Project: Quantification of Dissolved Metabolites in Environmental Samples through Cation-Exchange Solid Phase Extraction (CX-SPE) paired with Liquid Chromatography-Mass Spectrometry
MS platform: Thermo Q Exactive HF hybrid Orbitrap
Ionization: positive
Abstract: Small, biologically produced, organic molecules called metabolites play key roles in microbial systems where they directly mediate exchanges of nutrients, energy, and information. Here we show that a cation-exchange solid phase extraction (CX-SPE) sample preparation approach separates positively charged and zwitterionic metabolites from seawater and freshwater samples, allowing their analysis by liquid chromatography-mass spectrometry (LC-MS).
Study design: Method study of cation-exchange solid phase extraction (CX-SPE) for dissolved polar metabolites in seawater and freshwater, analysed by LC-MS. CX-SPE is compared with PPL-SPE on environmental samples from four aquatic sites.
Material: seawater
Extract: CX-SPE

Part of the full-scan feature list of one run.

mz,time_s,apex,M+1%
352.059,688,6.1e4,-
431.033,689,8.6e4,13
564.144,689,3.6e4,-
140.057,689,2.9e4,-
586.125,689,2.7e4,-
338.870,689,2.1e4,-
401.888,689,1.9e4,-
236.081,689,1.7e4,-
466.991,689,1.5e4,-
722.510,689,1.4e4,-
186.222,689,1.4e4,-
141.047,690,6.6e4,-
365.106,690,6.3e4,-
474.997,690,5.8e4,-
245.079,690,5.5e4,-
291.069,690,2.8e4,-
396.917,690,2.3e4,-
413.266,690,1.7e4,-
369.101,690,1.5e4,-
414.839,690,1.5e4,-
304.900,690,1.4e4,-
453.015,691,7.1e4,-
419.001,691,3.9e4,-
608.108,691,2.6e4,-
412.993,691,1.9e4,-
150.014,691,1.9e4,-
224.100,691,1.8e4,-
454.978,691,1.8e4,-
416.847,691,1.4e4,-
678.997,692,2.0e4,-
152.071,692,1.5e4,-
407.050,692,1.4e4,-
106.050,693,8.1e4,-
161.129,694,4.4e4,-
398.023,694,1.5e4,-
247.166,694,1.4e4,-
515.988,695,1.4e4,-
147.984,696,1.4e4,-
146.093,698,8.1e4,-
319.055,698,1.4e4,-
